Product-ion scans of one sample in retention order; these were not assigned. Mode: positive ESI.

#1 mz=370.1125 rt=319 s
105.0338 = 1.000;
163.0751 = 0.509;
235.0048 = 0.085;
253.0153 = 0.132;
357.0414 = 0.077

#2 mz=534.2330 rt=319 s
105.0338 = 1.000;
106.0371 = 0.159;
149.0596 = 0.303;
163.0751 = 0.513;
164.0786 = 0.146;
193.0860 = 0.043;
197.0122 = 0.101;
503.1368 = 0.494;
504.1403 = 0.511;
505.1422 = 0.141

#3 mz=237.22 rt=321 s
107.0857 = 0.384;
109.1013 = 0.515;
111.0806 = 0.143;
111.1171 = 0.171;
121.1012 = 0.650;
123.1169 = 0.337;
125.0957 = 0.089;
135.1167 = 0.697;
137.1324 = 0.268;
139.1115 = 0.084;
149.1323 = 0.604;
151.1482 = 0.077;
163.1478 = 0.291;
177.1630 = 0.106;
219.0904 = 0.094;
219.1383 = 0.123;
219.2104 = 1.000;
237.2208 = 0.958

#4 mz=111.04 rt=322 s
111.0443 = 0.729;
111.0806 = 1.000

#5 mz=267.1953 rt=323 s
105.0703 = 0.074;
107.0858 = 0.429;
111.0442 = 0.105;
121.1011 = 0.048;
131.0856 = 0.044;
133.1011 = 0.093;
139.1116 = 0.048;
149.0959 = 0.080;
167.1065 = 1.000;
189.1635 = 0.079;
207.1742 = 0.183;
249.1844 = 0.086;
267.1951 = 0.675

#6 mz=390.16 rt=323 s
201.1482 = 0.044;
243.1627 = 0.125;
261.1732 = 0.108;
269.1774 = 0.054;
285.1730 = 0.063;
287.1888 = 1.000;
305.1992 = 0.102;
349.1345 = 0.245;
367.1453 = 0.535;
385.1559 = 0.083

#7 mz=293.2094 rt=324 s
107.0858 = 0.092;
117.0699 = 0.047;
119.0854 = 0.050;
121.1013 = 0.059;
123.1169 = 0.092;
125.0597 = 0.050;
131.0854 = 0.066;
135.0804 = 0.131;
141.1272 = 0.266;
145.1009 = 0.045;
149.0958 = 0.056;
151.1116 = 0.075;
177.1271 = 0.053;
193.1586 = 0.101;
229.1950 = 0.051;
247.2052 = 1.000;
275.2003 = 0.098;
293.2090 = 0.618

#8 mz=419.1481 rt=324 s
105.0337 = 0.215;
149.0596 = 0.947;
209.0594 = 0.208;
253.0854 = 1.000

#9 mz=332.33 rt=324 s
105.0337 = 0.061;
119.0856 = 1.000;
149.0595 = 0.660;
212.2369 = 0.174;
332.3305 = 0.298

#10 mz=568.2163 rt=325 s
105.0337 = 0.134;
149.0595 = 1.000;
193.0857 = 0.136

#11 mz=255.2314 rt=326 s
107.0859 = 0.713;
109.1016 = 0.500;
111.0806 = 0.439;
111.1170 = 0.133;
121.1013 = 0.752;
123.1169 = 0.324;
125.0960 = 0.421;
135.1167 = 1.000;
137.1322 = 0.112;
139.1117 = 0.535;
149.1323 = 0.690;
153.1273 = 0.377;
163.1480 = 0.694;
167.1424 = 0.111;
177.1644 = 0.186;
195.1374 = 0.104;
219.2099 = 0.769;
237.2214 = 0.077

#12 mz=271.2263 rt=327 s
105.0699 = 0.146;
107.0857 = 0.329;
109.1013 = 0.830;
111.1169 = 0.293;
113.0962 = 1.000;
119.0855 = 0.232;
121.1010 = 0.260;
123.1169 = 0.371;
127.1116 = 0.855;
133.1009 = 0.369;
135.1166 = 0.218;
137.1323 = 0.235;
147.1167 = 0.286;
151.1479 = 0.166;
161.1319 = 0.241;
217.1942 = 0.450;
225.2215 = 0.175;
235.2055 = 0.205

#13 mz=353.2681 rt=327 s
105.0339 = 0.101;
107.0860 = 0.321;
109.1013 = 0.601;
121.1013 = 0.444;
123.1168 = 0.176;
135.1166 = 0.354;
141.1272 = 0.278;
149.1322 = 0.173;
151.1471 = 0.100;
153.1272 = 0.635;
161.1326 = 0.086;
163.1472 = 0.078;
169.1586 = 0.708;
183.1378 = 1.000;
233.2257 = 0.092;
251.2369 = 0.414;
261.2203 = 0.108;
279.2316 = 0.172

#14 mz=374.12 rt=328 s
105.0338 = 1.000;
106.0369 = 0.047;
163.0751 = 0.465;
220.9920 = 0.051;
243.0132 = 0.048;
261.0232 = 0.412;
301.0544 = 0.048;
319.0651 = 0.042

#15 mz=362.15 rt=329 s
105.0337 = 1.000;
106.0370 = 0.073;
163.0751 = 0.445;
164.0785 = 0.143;
165.0809 = 0.074;
179.0013 = 0.105;
197.0118 = 0.151

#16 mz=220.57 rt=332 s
105.0337 = 1.000;
163.0751 = 0.234;
179.0012 = 0.088;
197.0118 = 0.218;
215.0222 = 0.053

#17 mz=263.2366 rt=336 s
105.0701 = 0.146;
107.0857 = 0.184;
109.1013 = 0.597;
119.0856 = 0.219;
121.1012 = 0.276;
123.1168 = 0.328;
133.1011 = 0.344;
135.1167 = 0.208;
137.1324 = 0.143;
147.1165 = 0.301;
149.1323 = 0.216;
161.1322 = 0.263;
163.1478 = 0.162;
165.1634 = 0.166;
175.1479 = 0.238;
189.1632 = 0.136;
245.2259 = 1.000;
263.2364 = 0.960

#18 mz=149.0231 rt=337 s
105.0337 = 0.222;
111.0442 = 0.012;
121.0284 = 0.170;
149.0231 = 1.000

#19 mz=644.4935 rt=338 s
111.1170 = 0.080;
117.0911 = 0.120;
131.0703 = 0.041;
133.0858 = 1.000;
177.1119 = 0.222

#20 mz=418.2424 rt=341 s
123.0076 = 0.091;
141.0180 = 0.419;
159.0285 = 0.469;
169.0128 = 0.679;
187.0234 = 1.000;
215.0182 = 0.330;
225.0753 = 0.078;
243.0857 = 0.078;
271.0805 = 0.052

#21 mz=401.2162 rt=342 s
123.0076 = 0.249;
141.0180 = 0.866;
159.0285 = 0.685;
169.0128 = 1.000;
187.0234 = 0.984;
197.0802 = 0.044;
215.0182 = 0.137;
225.0751 = 0.048

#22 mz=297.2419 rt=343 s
107.0857 = 0.196;
109.1013 = 1.000;
113.0962 = 0.125;
121.1012 = 0.319;
123.1168 = 0.423;
125.0961 = 0.175;
127.1116 = 0.131;
133.1010 = 0.120;
135.1167 = 0.267;
137.1322 = 0.163;
147.1165 = 0.142;
149.1322 = 0.126;
161.1321 = 0.108;
169.1220 = 0.573;
173.1322 = 0.099;
261.2202 = 0.131;
279.2314 = 0.381;
297.2405 = 0.159

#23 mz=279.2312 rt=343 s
107.0856 = 0.220;
109.1013 = 1.000;
119.0855 = 0.096;
121.1012 = 0.269;
123.1168 = 0.437;
125.0959 = 0.136;
127.1117 = 0.139;
133.1010 = 0.097;
135.1166 = 0.275;
137.1323 = 0.152;
147.1166 = 0.084;
149.0231 = 0.437;
149.0958 = 0.073;
149.1322 = 0.109;
169.1220 = 0.821;
173.1322 = 0.104;
261.2204 = 0.122;
279.2311 = 0.410

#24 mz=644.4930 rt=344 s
111.1170 = 0.080;
117.0911 = 0.145;
133.0858 = 1.000;
177.1118 = 0.198

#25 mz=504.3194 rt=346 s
111.1169 = 0.048;
133.0857 = 1.000;
151.0960 = 0.092;
169.1946 = 0.041;
177.1118 = 0.207;
195.1224 = 0.064;
239.1482 = 0.295;
257.2469 = 0.063;
407.3357 = 0.155

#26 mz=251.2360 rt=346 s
107.0858 = 0.051;
109.1013 = 0.412;
121.1012 = 0.177;
123.1168 = 0.068;
135.1167 = 0.108;
141.1272 = 0.127;
151.1478 = 0.100;
155.1427 = 0.049;
169.1584 = 1.000;
183.1742 = 0.045;
233.2260 = 0.060;
251.2364 = 0.439

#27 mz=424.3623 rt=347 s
111.1170 = 0.045;
133.0858 = 1.000;
151.0962 = 0.069;
177.1119 = 0.154;
195.1226 = 0.076;
239.1482 = 0.163

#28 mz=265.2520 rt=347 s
107.0857 = 0.319;
109.1013 = 0.612;
111.0805 = 0.108;
111.1170 = 0.339;
121.1012 = 0.612;
123.1168 = 0.277;
125.1324 = 0.088;
135.1167 = 0.678;
137.1322 = 0.157;
139.1118 = 0.061;
149.1323 = 0.502;
151.1478 = 0.110;
163.1478 = 0.360;
165.1632 = 0.095;
177.1636 = 0.229;
191.1792 = 0.156;
247.2415 = 0.830;
265.2520 = 1.000

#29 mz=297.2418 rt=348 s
107.0857 = 0.088;
109.1013 = 0.133;
121.1012 = 0.135;
123.1168 = 0.058;
135.1167 = 0.127;
141.1271 = 0.060;
153.1271 = 0.237;
169.1584 = 0.220;
183.1377 = 1.000;
233.2260 = 0.052;
251.2364 = 0.188;
261.2209 = 0.054;
279.2313 = 0.066

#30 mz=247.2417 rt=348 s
107.0857 = 0.345;
109.1013 = 0.328;
111.1169 = 0.036;
121.1012 = 0.649;
123.1168 = 0.154;
124.0869 = 0.065;
135.1167 = 0.704;
137.1323 = 0.088;
149.1323 = 0.594;
151.1479 = 0.102;
163.1478 = 0.409;
165.1637 = 0.116;
177.1636 = 0.300;
191.1792 = 0.219;
205.1949 = 0.077;
247.2416 = 1.000

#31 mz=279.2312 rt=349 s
107.0858 = 0.522;
109.1014 = 0.416;
111.0806 = 0.129;
121.1013 = 0.500;
123.1168 = 0.197;
131.0855 = 0.120;
133.1012 = 0.094;
135.0803 = 0.105;
135.1167 = 0.625;
137.1323 = 0.119;
149.0959 = 0.130;
149.1319 = 0.168;
153.1272 = 1.000;
183.1374 = 0.114;
233.2268 = 0.119;
243.2103 = 0.142;
261.2205 = 0.179;
279.2313 = 0.184

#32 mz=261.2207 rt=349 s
107.0857 = 0.166;
109.1013 = 0.090;
119.0854 = 0.087;
121.1012 = 0.248;
131.0855 = 0.128;
133.1011 = 0.100;
135.1167 = 0.181;
145.1008 = 0.105;
147.1164 = 0.106;
149.0959 = 0.134;
149.1325 = 0.111;
159.1164 = 0.110;
161.1322 = 0.107;
163.1475 = 0.080;
173.1322 = 0.098;
177.1635 = 0.076;
243.2103 = 0.491;
261.2207 = 1.000

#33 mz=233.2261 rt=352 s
107.0857 = 0.233;
109.1014 = 0.169;
121.1012 = 1.000;
123.1167 = 0.049;
135.1167 = 0.840;
137.1324 = 0.109;
149.1322 = 0.267;
151.1478 = 0.150;
163.1478 = 0.072;
177.1633 = 0.051;
191.1792 = 0.052;
233.2259 = 0.721

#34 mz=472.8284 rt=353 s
111.1169 = 0.046;
133.0858 = 1.000;
144.0770 = 0.150;
166.0903 = 0.085;
177.1118 = 0.400;
221.1383 = 0.125;
251.0548 = 0.233;
289.1614 = 0.207;
333.1876 = 0.303;
375.1991 = 0.180;
377.2144 = 0.131;
399.2692 = 0.052;
413.2870 = 0.047;
419.2242 = 0.126;
427.3210 = 0.090;
450.2840 = 0.107;
450.7821 = 0.070

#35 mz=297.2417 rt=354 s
107.0858 = 0.582;
109.1013 = 0.339;
121.1012 = 1.000;
123.1167 = 0.121;
133.1010 = 0.080;
135.1167 = 0.809;
137.1321 = 0.148;
139.0748 = 0.048;
147.1165 = 0.082;
149.1324 = 0.347;
151.1484 = 0.143;
163.1115 = 0.075;
163.1477 = 0.133;
167.1429 = 0.385;
173.1322 = 0.080;
233.2260 = 0.707;
243.2096 = 0.197;
261.2215 = 0.166

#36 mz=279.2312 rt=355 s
107.0858 = 0.604;
109.1014 = 0.572;
121.1012 = 1.000;
123.1168 = 0.229;
131.0855 = 0.135;
135.1167 = 0.749;
137.1321 = 0.170;
149.0231 = 0.521;
149.1323 = 0.333;
151.1481 = 0.119;
159.1164 = 0.100;
163.1480 = 0.101;
167.1425 = 0.172;
169.1219 = 0.288;
233.2261 = 0.389;
243.2106 = 0.179;
261.2202 = 0.167;
279.2313 = 0.144

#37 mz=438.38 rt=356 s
111.1171 = 0.044;
133.0858 = 1.000;
151.0963 = 0.078;
177.1118 = 0.139;
195.1225 = 0.072;
239.1484 = 0.234

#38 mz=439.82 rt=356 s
102.0677 = 0.080;
133.0858 = 1.000;
134.0891 = 0.222;
151.0961 = 0.064;
177.1118 = 0.149;
178.1152 = 0.053;
195.1224 = 0.042;
239.1485 = 0.141;
240.1518 = 0.103

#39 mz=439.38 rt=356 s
111.1170 = 0.040;
133.0858 = 1.000;
134.0892 = 0.286;
151.0961 = 0.065;
177.1118 = 0.146;
178.1152 = 0.057;
195.1224 = 0.052;
239.1484 = 0.163;
240.1517 = 0.126

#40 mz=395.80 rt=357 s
102.0676 = 0.065;
107.0702 = 0.046;
133.0858 = 1.000;
134.0891 = 0.159;
151.0963 = 0.060;
177.1121 = 0.183;
195.1225 = 0.287;
196.1260 = 0.189

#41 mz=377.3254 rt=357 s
107.0706 = 0.087;
111.1169 = 0.053;
133.0858 = 1.000;
151.0963 = 0.147;
177.1120 = 0.131;
195.1225 = 0.354

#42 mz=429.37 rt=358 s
107.0857 = 0.264;
109.1013 = 0.353;
121.1011 = 0.221;
123.1168 = 0.209;
133.1010 = 0.186;
135.1166 = 0.281;
145.1008 = 0.198;
147.1165 = 0.254;
149.1322 = 0.216;
157.1009 = 0.285;
159.1165 = 0.306;
173.1320 = 0.184;
175.1115 = 0.249;
253.1944 = 0.282;
271.2052 = 0.230;
393.3507 = 0.976;
411.3614 = 1.000;
429.3710 = 0.296

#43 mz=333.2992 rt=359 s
107.0704 = 0.157;
133.0858 = 0.719;
151.0963 = 1.000

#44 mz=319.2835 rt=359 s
107.0704 = 0.248;
133.0858 = 1.000;
151.0963 = 0.930;
255.1263 = 0.113;
273.1356 = 0.067

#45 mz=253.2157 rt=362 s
105.0701 = 0.329;
107.0858 = 0.355;
109.1014 = 1.000;
111.1170 = 0.233;
119.0856 = 0.571;
121.1012 = 0.320;
123.0805 = 0.212;
123.1169 = 0.652;
133.1011 = 0.694;
135.1167 = 0.303;
137.0960 = 0.221;
137.1325 = 0.173;
141.1273 = 0.453;
147.1165 = 0.480;
151.1118 = 0.134;
161.1323 = 0.241;
175.1477 = 0.108;
217.1949 = 0.208

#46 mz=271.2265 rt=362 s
105.0701 = 0.363;
107.0857 = 0.343;
109.1014 = 1.000;
111.1170 = 0.402;
119.0856 = 0.750;
121.1012 = 0.413;
123.0804 = 0.295;
123.1170 = 0.497;
133.1011 = 0.888;
135.1167 = 0.433;
137.0959 = 0.396;
137.1322 = 0.290;
147.1167 = 0.649;
151.1115 = 0.297;
151.1475 = 0.189;
161.1323 = 0.449;
175.1478 = 0.183;
217.1947 = 0.615

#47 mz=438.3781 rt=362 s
133.0858 = 1.000;
151.0961 = 0.079;
177.1120 = 0.154;
195.1223 = 0.074;
239.1483 = 0.259

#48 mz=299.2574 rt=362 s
107.0857 = 0.258;
109.1014 = 0.422;
111.1170 = 0.215;
119.0854 = 0.153;
121.1011 = 0.150;
123.1168 = 0.508;
133.1012 = 0.258;
135.1168 = 0.100;
137.1326 = 0.122;
141.1272 = 1.000;
147.1168 = 0.207;
151.1114 = 0.102;
161.1321 = 0.142;
163.1482 = 0.127;
165.1269 = 0.097;
245.2263 = 0.226;
253.2525 = 0.152;
263.2369 = 0.134

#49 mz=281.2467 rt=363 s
105.0701 = 0.328;
107.0857 = 0.695;
109.1014 = 1.000;
111.1170 = 0.307;
119.0856 = 0.421;
121.1012 = 0.359;
123.1168 = 0.981;
133.1010 = 0.587;
135.1167 = 0.244;
137.1321 = 0.183;
141.1272 = 0.869;
147.1166 = 0.404;
149.1323 = 0.177;
151.1114 = 0.149;
161.1321 = 0.297;
163.1478 = 0.161;
175.1478 = 0.190;
245.2258 = 0.281

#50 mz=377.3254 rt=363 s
107.0704 = 0.071;
111.1171 = 0.046;
133.0858 = 1.000;
151.0962 = 0.134;
177.1116 = 0.115;
195.1223 = 0.342

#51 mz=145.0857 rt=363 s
103.9556 = 0.340;
115.8855 = 0.040;
121.9662 = 1.000;
122.0190 = 0.220

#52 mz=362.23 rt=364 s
102.0677 = 0.017;
133.0860 = 0.026;
159.0286 = 0.033;
163.0274 = 0.007;
207.0538 = 0.015;
218.0987 = 0.005;
233.0694 = 0.038;
249.1166 = 0.020;
251.0795 = 0.019;
271.1297 = 0.021;
277.0950 = 0.028;
303.1113 = 0.006;
318.2063 = 0.018;
321.1219 = 0.026;
321.2398 = 0.030;
340.2184 = 0.124;
340.7201 = 0.016;
362.2312 = 1.000

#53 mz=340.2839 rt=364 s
109.1014 = 0.098;
111.1169 = 0.071;
119.0856 = 0.044;
121.1013 = 0.059;
123.1169 = 0.064;
133.1012 = 0.076;
135.1166 = 0.045;
142.1589 = 0.104;
147.1166 = 0.063;
161.1323 = 0.071;
163.1476 = 0.048;
172.1328 = 0.048;
245.2258 = 0.118;
263.2364 = 0.176;
280.2628 = 0.344;
298.2734 = 1.000;
322.2734 = 0.110;
340.2836 = 0.997

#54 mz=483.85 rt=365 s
117.0908 = 0.042;
133.0858 = 1.000;
134.0891 = 0.297;
177.1118 = 0.193;
178.1154 = 0.080;
283.1754 = 0.045;
284.1785 = 0.045

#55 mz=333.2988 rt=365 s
107.0705 = 0.160;
133.0858 = 0.723;
151.0962 = 1.000

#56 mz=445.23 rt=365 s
177.0283 = 0.072;
179.0674 = 0.305;
259.0335 = 0.434;
287.1008 = 0.111;
289.1168 = 0.031;
315.0959 = 0.665;
333.1064 = 0.221;
343.1635 = 0.224;
345.1793 = 0.052;
371.1585 = 0.136;
389.1689 = 0.601;
445.2318 = 1.000

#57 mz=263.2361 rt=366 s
105.0701 = 0.155;
107.0857 = 0.196;
109.1014 = 0.602;
119.0856 = 0.239;
121.1012 = 0.289;
123.1168 = 0.272;
133.1011 = 0.335;
135.1166 = 0.255;
137.1322 = 0.143;
147.1166 = 0.297;
149.1322 = 0.220;
161.1321 = 0.290;
163.1478 = 0.205;
165.1635 = 0.181;
175.1479 = 0.229;
189.1634 = 0.153;
245.2258 = 1.000;
263.2363 = 0.934

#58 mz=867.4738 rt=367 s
259.0335 = 0.077;
315.0959 = 0.172;
333.1063 = 0.049;
343.1636 = 0.047;
371.1586 = 0.059;
389.1689 = 0.239;
445.2317 = 1.000

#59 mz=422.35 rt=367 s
133.0858 = 1.000;
134.0891 = 0.353;
177.1116 = 0.054;
178.1152 = 0.053;
180.9892 = 0.270;
195.1219 = 0.046;
239.1493 = 0.072;
240.1509 = 0.051

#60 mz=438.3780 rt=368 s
133.0858 = 1.000;
151.0961 = 0.074;
177.1118 = 0.140;
195.1223 = 0.073;
239.1482 = 0.195

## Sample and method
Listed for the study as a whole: Homo sapiens, Felis catus
Acquired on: qExactive
Study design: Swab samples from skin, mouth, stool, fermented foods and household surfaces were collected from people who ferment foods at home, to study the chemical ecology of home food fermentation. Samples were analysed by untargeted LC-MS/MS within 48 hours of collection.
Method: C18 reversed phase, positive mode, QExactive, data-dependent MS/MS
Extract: 70% methanol swab extract
Title: Fermentation Festival Samples GNPS
Repository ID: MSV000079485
